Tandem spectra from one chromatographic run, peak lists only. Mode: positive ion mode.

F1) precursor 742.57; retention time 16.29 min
407.41 2
449.41 17
461.42 9
621.58 4
639.50 14
657.49 83
675.49 100
689.42 3
707.36 2

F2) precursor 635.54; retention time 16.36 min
218.85 21
221.04 61
265.18 60
309.26 59
327.20 21
353.30 76
371.38 48
397.13 62
441.27 27
459.38 24
503.46 35
529.32 39
547.43 66
591.47 100

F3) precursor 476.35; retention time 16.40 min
157.05 2
159.04 4
199.06 14
217.15 22
259.05 12
277.09 100
319.15 20
336.52 2
337.12 5
381.21 4
399.20 94
441.25 5
459.14 2

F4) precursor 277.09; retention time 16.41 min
143.01 3
157.04 4
159.08 16
199.11 24
217.12 100
219.09 4

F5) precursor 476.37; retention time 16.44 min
157.02 3
159.02 3
199.07 15
217.06 22
259.12 14
277.14 100
319.15 21
336.89 5
381.26 4
399.18 100
441.18 9
459.07 3

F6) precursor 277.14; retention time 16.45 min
142.98 3
157.05 4
159.02 17
199.08 26
217.12 100
219.03 4

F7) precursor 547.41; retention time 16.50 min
175.07 10
176.95 100
221.06 83
265.21 53
283.16 20
309.14 57
327.28 20
353.22 44
397.24 21
415.38 17
441.26 29
459.39 63
503.43 84
529.31 23

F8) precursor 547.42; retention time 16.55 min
175.08 20
176.94 84
221.17 65
265.17 53
283.24 26
309.27 65
327.16 28
353.23 44
397.33 31
415.41 44
441.46 15
459.32 100
503.41 95
529.32 28

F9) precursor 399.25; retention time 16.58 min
144.96 2
159.07 38
174.99 12
177.01 7
189.18 5
199.15 10
217.07 100
218.97 3
235.12 10
277.09 41
281.17 5
321.23 2
339.12 8
357.00 2

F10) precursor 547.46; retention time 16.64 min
177.03 56
221.12 37
265.08 32
283.19 14
309.33 33
327.24 22
353.30 27
397.37 13
415.29 14
441.31 15
459.35 70
485.40 10
503.42 100
529.38 15

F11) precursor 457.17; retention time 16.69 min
157.04 15
175.02 13
197.08 13
205.05 13
215.08 100
217.11 15
233.16 25
275.04 16
279.20 31
293.12 23
335.13 12
337.20 19
397.21 34
415.10 11

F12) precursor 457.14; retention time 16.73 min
156.99 13
173.07 9
175.07 13
197.11 13
205.06 13
215.15 100
217.11 11
233.15 22
275.11 11
279.17 27
293.20 21
337.23 16
397.20 30
415.27 9

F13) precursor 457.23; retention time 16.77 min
157.10 13
173.06 8
175.07 10
197.11 13
205.06 11
215.16 100
217.07 12
233.07 25
275.03 16
279.17 30
293.16 22
337.32 15
397.17 31
415.17 12

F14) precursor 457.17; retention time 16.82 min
156.97 13
173.05 9
197.08 14
205.00 17
215.15 100
217.11 13
233.09 21
275.07 16
279.18 33
293.19 22
335.13 9
337.18 20
397.15 31
415.16 13

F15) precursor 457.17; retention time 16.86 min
157.03 11
173.03 9
175.12 12
197.13 14
205.09 14
215.06 100
217.06 11
233.12 19
275.04 11
279.18 28
293.18 19
337.28 15
397.19 29
415.08 9

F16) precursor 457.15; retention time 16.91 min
156.96 18
175.10 12
197.13 12
205.01 13
215.15 100
217.14 11
233.16 24
275.13 14
279.20 26
293.17 26
335.07 11
337.26 16
397.14 32
415.12 11

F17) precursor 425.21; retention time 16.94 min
130.97 5
157.07 3
158.97 16
173.05 9
175.08 12
189.09 10
199.07 13
217.15 100
239.15 3
259.10 3
277.14 45
347.30 3
365.21 17
407.22 20

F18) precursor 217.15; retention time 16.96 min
122.95 3
134.93 4
145.04 15
147.04 19
148.94 4
157.02 14
158.97 71
161.02 13
171.15 5
173.06 38
175.00 100
187.08 4
189.07 56
199.11 72

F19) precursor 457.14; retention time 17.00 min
157.00 17
173.04 10
175.12 13
197.06 15
204.99 14
215.14 100
217.11 13
233.16 22
275.13 14
279.11 34
293.09 23
335.21 8
337.23 15
397.19 35

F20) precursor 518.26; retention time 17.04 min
157.04 40
159.03 15
161.03 22
199.07 58
203.07 23
217.11 83
259.15 100
277.18 45
319.00 11
337.11 46
363.13 19
423.18 31
457.70 12
458.34 29

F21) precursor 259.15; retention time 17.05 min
157.06 5
161.07 8
175.04 17
189.08 6
199.07 15
203.07 100
217.13 95
241.22 3

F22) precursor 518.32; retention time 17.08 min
157.05 41
159.00 18
161.00 21
199.06 58
203.01 24
217.07 76
259.14 100
277.18 58
295.17 9
319.03 14
337.23 41
363.07 16
423.15 33
458.18 28

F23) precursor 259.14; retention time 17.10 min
161.00 4
175.07 19
187.25 2
189.08 10
199.15 11
203.06 92
217.07 100
241.19 2

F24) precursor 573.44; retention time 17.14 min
177.00 9
221.06 7
235.15 12
247.19 11
255.16 12
265.23 6
291.31 100
317.22 10
335.25 22
359.36 13
403.36 6
447.40 40
485.50 15
529.52 18

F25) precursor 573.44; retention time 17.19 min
177.05 10
221.13 6
235.09 8
247.18 10
255.16 9
279.25 6
291.22 100
317.31 10
323.22 6
335.20 27
359.31 12
447.31 60
485.44 21
529.39 17

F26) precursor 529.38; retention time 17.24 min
165.08 6
177.04 10
209.12 12
221.11 6
247.18 19
279.18 9
291.23 49
315.24 16
317.21 10
335.23 42
359.33 9
403.27 100
441.33 11
485.50 12

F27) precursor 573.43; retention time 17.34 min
177.07 8
191.10 7
221.07 9
235.14 15
247.21 9
255.17 10
291.31 100
317.29 8
335.22 25
359.31 8
403.36 8
447.34 93
485.43 17
529.47 15

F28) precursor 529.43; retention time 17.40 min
165.05 4
177.04 8
209.06 9
221.14 4
247.27 11
279.25 5
291.24 30
315.27 10
317.33 5
335.30 25
359.31 4
403.27 100
441.30 7
485.49 7

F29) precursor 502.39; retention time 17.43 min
159.07 7
199.06 5
217.14 7
259.15 9
276.97 12
337.05 31
359.24 5
484.33 11
485.25 100

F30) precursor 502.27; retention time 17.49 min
157.02 2
158.98 9
199.07 6
217.04 10
259.11 14
277.05 14
336.96 39
359.23 4
466.90 3
483.66 2
484.29 6
485.28 100

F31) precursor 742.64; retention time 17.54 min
407.45 3
449.37 23
461.40 10
531.24 3
621.51 4
639.53 16
657.49 98
675.52 100
689.50 3
693.53 4
707.59 2

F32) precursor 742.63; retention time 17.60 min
407.42 2
447.42 2
449.37 26
461.45 12
531.28 3
621.60 4
639.59 17
657.54 100
675.44 100
689.43 4
693.72 2

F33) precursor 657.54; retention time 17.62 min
387.39 8
429.49 6
443.53 10
449.34 13
469.45 10
479.44 6
487.36 7
497.49 16
515.44 8
577.56 8
595.55 10
603.56 7
621.54 56
639.60 100

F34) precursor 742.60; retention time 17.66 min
349.29 2
407.37 2
449.42 25
461.44 12
531.27 3
621.57 4
639.51 16
657.50 96
675.54 100
689.56 3
693.63 2
707.17 3

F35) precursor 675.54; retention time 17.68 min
265.27 5
331.33 2
405.36 5
431.25 2
447.52 2
449.44 13
461.47 12
515.51 8
621.63 7
639.62 34
657.57 100

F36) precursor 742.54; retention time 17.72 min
349.34 2
407.40 3
447.47 2
449.30 27
461.36 11
531.34 2
621.53 5
639.50 16
657.49 100
675.46 96
689.48 3
693.50 3
707.50 2

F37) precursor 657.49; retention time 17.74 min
265.24 5
389.33 6
425.46 5
429.25 5
431.42 5
443.47 9
449.40 12
469.43 6
479.38 10
487.53 17
497.35 14
595.63 9
621.59 45
639.53 100

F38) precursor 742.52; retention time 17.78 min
449.32 25
461.45 10
531.42 2
621.59 5
639.49 17
657.57 100
675.48 96
689.64 3
693.71 4

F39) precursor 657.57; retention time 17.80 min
429.44 7
443.39 6
449.44 13
451.37 7
469.42 7
479.52 10
487.37 9
497.54 12
515.45 7
595.67 8
603.60 13
613.66 7
621.63 48
639.51 100

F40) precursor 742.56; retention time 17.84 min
349.28 3
407.25 2
449.35 23
461.40 10
531.35 3
621.63 4
639.58 18
657.57 100
675.50 88
693.58 2

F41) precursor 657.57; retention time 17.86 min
389.42 8
429.40 6
443.55 9
449.43 12
451.43 7
469.47 6
487.48 9
497.42 13
515.45 7
595.52 10
603.59 15
613.65 9
621.50 51
639.53 100

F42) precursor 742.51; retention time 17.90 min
349.33 2
407.32 3
447.43 2
449.42 23
461.44 11
531.38 2
621.54 5
639.47 17
657.50 100
675.47 93
689.55 3
693.50 2

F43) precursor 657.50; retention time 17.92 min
265.22 6
389.38 7
429.50 7
443.38 9
449.33 15
469.43 7
487.40 9
497.46 14
577.60 10
595.57 10
603.54 9
613.66 13
621.55 40
639.63 100

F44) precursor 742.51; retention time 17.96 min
349.32 3
407.39 3
447.36 2
449.40 22
461.37 10
531.39 2
621.49 4
639.60 17
657.56 100
675.51 96
689.49 3
693.58 3

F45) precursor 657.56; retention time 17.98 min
265.21 8
331.31 6
429.51 7
443.50 11
449.34 11
451.46 7
479.39 8
497.51 13
515.50 7
577.67 7
595.66 6
603.60 12
621.55 56
639.62 100

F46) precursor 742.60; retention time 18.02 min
349.19 3
407.42 2
449.37 25
461.36 11
621.62 4
639.61 15
657.51 100
675.48 97
689.45 3
693.61 2
707.47 2

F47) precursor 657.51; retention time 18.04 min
265.14 5
387.24 10
425.40 6
429.53 6
443.47 8
449.32 11
469.54 12
479.52 7
487.55 10
497.36 12
515.43 6
595.65 8
621.51 40
639.61 100

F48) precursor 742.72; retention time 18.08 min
407.39 2
447.46 2
449.32 24
461.45 10
531.28 3
621.48 3
639.48 18
657.52 100
658.56 3
675.46 98
676.59 2
689.39 4
693.50 2
707.34 3

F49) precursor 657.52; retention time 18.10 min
425.53 7
429.36 7
443.32 9
449.51 11
451.50 7
469.41 7
479.43 8
487.36 7
497.33 12
595.54 6
603.48 9
613.59 6
621.58 50
639.54 100

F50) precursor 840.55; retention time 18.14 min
523.60 13
535.69 4
537.59 89
549.65 31
551.69 100
563.72 21
565.66 14
567.60 5
577.63 5
579.73 3

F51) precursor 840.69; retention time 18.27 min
313.40 3
355.38 2
523.63 17
535.62 3
537.61 96
549.63 28
551.67 100
553.60 2
563.69 23
565.61 18
567.45 4
577.63 5
579.62 3

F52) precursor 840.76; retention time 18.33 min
523.63 15
535.70 5
537.59 82
549.64 26
551.69 100
563.64 24
565.70 20
567.56 5
577.71 6
579.68 4

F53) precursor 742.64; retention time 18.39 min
407.39 2
449.42 19
461.44 6
621.58 3
639.54 14
657.49 85
675.49 100
689.47 3
707.44 3

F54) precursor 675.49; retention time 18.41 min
265.17 4
331.32 2
387.38 3
405.35 5
447.19 2
449.32 15
461.41 9
479.58 2
515.53 6
603.59 3
621.54 10
639.50 29
657.52 100

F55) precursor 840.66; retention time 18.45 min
523.67 17
535.59 4
537.58 92
549.62 27
551.61 100
563.63 25
565.70 20
567.57 6
577.71 5
579.68 4

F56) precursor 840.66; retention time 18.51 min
313.33 3
523.71 14
535.63 4
537.56 95
549.63 24
551.68 100
563.71 26
565.69 19
567.54 6
577.76 6
579.72 4
805.43 2

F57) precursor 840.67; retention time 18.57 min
523.64 15
535.77 3
537.59 95
549.62 26
551.61 100
553.56 3
563.70 25
565.64 20
567.60 5
577.65 5
579.69 3

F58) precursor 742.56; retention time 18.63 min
449.39 15
461.36 5
621.57 3
639.52 13
657.53 75
675.48 100
689.50 4
707.15 2

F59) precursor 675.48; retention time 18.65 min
265.16 7
349.28 2
387.45 2
405.38 6
449.39 11
461.43 9
479.46 3
497.31 3
513.48 4
515.40 6
603.64 3
621.52 12
639.59 36
657.53 100

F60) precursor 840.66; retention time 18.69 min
523.64 15
535.61 5
537.62 94
549.61 25
551.59 100
563.71 27
565.63 19
567.61 5
577.66 6
579.73 4

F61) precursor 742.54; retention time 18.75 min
349.24 2
407.39 3
449.40 14
461.48 5
621.57 3
639.48 11
657.52 71
675.56 100
689.42 3
707.38 2

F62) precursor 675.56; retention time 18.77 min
265.14 5
331.38 3
349.33 3
405.34 4
431.56 2
449.43 10
461.47 8
497.50 2
515.50 7
603.61 3
621.55 13
639.52 32
657.53 100

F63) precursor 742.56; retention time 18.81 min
407.25 2
449.40 14
461.47 4
639.54 10
657.60 75
675.47 100
689.47 4
707.59 2

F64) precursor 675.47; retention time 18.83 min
265.18 4
349.32 2
387.42 3
405.18 5
449.38 9
461.44 7
497.41 2
513.42 2
515.49 11
603.54 2
621.62 15
639.54 33
657.60 100

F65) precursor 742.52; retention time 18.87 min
449.31 11
461.45 3
639.48 10
657.49 66
675.49 100
689.57 3
707.36 2

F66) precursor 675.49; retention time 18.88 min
265.18 4
331.19 2
349.31 3
387.24 2
405.16 4
431.38 2
449.30 12
461.47 5
497.46 3
513.37 2
515.34 9
621.60 12
639.52 35
657.53 100

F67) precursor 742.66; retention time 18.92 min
449.40 11
461.43 3
639.56 9
657.52 63
675.53 100
689.60 3
707.54 3

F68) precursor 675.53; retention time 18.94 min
265.17 6
349.38 3
387.36 2
405.35 3
449.36 15
461.38 5
487.48 2
497.54 4
515.42 7
603.53 4
621.53 14
639.54 29
657.61 100

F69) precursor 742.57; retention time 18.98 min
449.33 10
461.36 2
639.59 9
657.51 61
675.55 100
689.45 4
707.48 3

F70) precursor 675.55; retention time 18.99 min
265.21 4
331.25 2
349.34 3
405.42 4
449.40 15
461.44 7
497.34 2
513.44 2
515.47 8
603.61 4
621.58 13
639.53 29
657.58 100

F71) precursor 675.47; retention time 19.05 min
265.17 4
405.38 5
449.43 10
461.46 7
497.44 3
513.38 2
515.48 8
531.48 2
603.58 3
621.61 11
639.61 33
657.55 100

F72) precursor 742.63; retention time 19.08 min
407.34 2
449.38 13
461.39 4
621.58 2
639.61 13
657.50 70
675.57 100
689.50 4
707.48 2

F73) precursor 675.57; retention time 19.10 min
265.18 4
405.46 4
431.38 2
449.37 11
461.38 10
495.35 2
497.45 3
515.43 6
603.56 3
621.59 14
639.53 29
657.51 100

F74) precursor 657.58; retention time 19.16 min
331.29 4
407.30 5
417.33 5
425.41 7
443.44 7
449.37 17
451.46 9
469.56 5
487.07 5
497.63 4
603.61 10
613.53 5
621.52 26
639.62 100

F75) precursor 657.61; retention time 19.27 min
301.35 4
307.28 3
319.35 3
329.18 3
331.45 3
429.54 7
443.37 14
449.45 10
469.46 3
513.61 7
531.00 3
595.45 4
621.63 14
639.54 100

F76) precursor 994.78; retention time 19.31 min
425.50 5
429.43 6
443.36 6
449.37 47
515.38 8
595.58 6
603.63 7
621.57 46
639.50 86
657.55 100
713.58 40
909.69 63
927.64 93
945.70 12

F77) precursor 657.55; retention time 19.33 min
425.70 8
429.55 7
443.39 11
449.48 8
487.52 4
513.60 9
531.29 7
547.73 4
577.65 7
595.56 13
603.33 5
613.56 5
621.52 18
639.53 100

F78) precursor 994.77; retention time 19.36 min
331.33 6
425.39 5
429.40 6
431.32 6
443.48 10
449.32 43
515.52 8
621.52 37
639.54 85
657.53 100
713.64 45
909.68 69
927.67 85
945.71 9

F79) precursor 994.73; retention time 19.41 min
431.41 7
443.45 10
449.32 42
515.42 8
531.42 6
595.56 5
603.52 6
621.61 39
639.60 77
657.51 100
713.56 46
909.69 60
927.68 91
945.83 8

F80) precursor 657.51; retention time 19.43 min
263.25 4
313.44 4
331.45 4
405.00 5
425.35 11
429.43 6
443.42 7
449.37 18
451.43 4
513.41 9
595.66 7
603.62 5
621.63 28
639.61 100

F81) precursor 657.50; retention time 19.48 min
275.16 4
303.40 6
329.43 6
425.27 8
429.53 18
443.41 6
449.40 8
487.49 7
513.56 4
595.79 7
603.70 6
613.60 12
621.64 16
639.63 100

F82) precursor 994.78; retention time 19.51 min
429.46 6
431.40 7
443.37 7
449.36 51
515.34 10
595.74 6
603.57 7
621.52 44
639.61 80
657.51 100
713.60 44
909.72 62
927.68 89
945.67 10

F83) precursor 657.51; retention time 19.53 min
389.34 4
411.40 4
425.60 7
429.42 6
443.42 15
451.37 6
513.52 6
531.32 6
565.62 4
578.00 4
595.67 5
613.43 5
621.62 21
639.59 100

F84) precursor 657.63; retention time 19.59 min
287.19 6
331.27 9
425.28 5
429.31 4
443.46 20
449.50 9
451.52 6
469.44 10
513.39 4
577.55 5
595.58 6
613.55 7
621.60 22
639.55 100

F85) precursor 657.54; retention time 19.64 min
319.32 3
331.34 3
341.32 4
387.45 4
429.47 10
443.53 16
449.47 13
469.40 7
487.37 4
513.47 5
595.59 5
603.49 5
621.46 30
639.64 100

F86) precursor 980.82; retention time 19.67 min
429.37 10
431.32 8
443.49 7
449.34 50
515.49 7
531.33 6
603.57 6
621.49 40
639.61 85
657.50 100
699.68 42
895.74 63
913.66 88
931.75 12

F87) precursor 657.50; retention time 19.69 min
283.43 3
411.47 4
425.43 4
429.41 6
443.38 11
449.36 10
451.41 3
469.54 9
513.55 6
595.64 8
603.44 5
613.50 5
621.53 23
639.61 100

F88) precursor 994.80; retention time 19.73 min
429.45 8
443.32 9
449.36 48
515.45 7
531.40 5
595.54 6
603.72 5
621.50 38
639.61 87
657.54 100
713.68 45
909.77 68
927.77 89
945.59 7

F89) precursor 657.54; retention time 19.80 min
309.20 5
329.33 6
371.33 5
387.38 9
395.44 6
425.43 6
429.45 14
443.50 9
449.46 7
515.28 6
595.52 6
613.64 6
621.53 28
639.58 100

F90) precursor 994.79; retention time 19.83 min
429.41 8
431.30 7
443.45 7
449.42 46
515.48 8
595.62 6
603.56 6
621.54 40
639.51 81
657.55 100
713.66 46
909.75 68
927.69 83
945.75 9

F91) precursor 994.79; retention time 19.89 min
431.44 5
443.38 6
449.42 45
515.37 9
531.45 6
595.61 6
603.61 6
621.54 42
639.53 84
657.51 100
713.56 49
909.71 64
927.65 90
945.71 8

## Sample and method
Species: Celastrus orbiculatus
Acquired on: Thermo LTQ
Project: 20200424 Celastrace orbiculatus CBNU
Keywords: Dihydroagarofuran
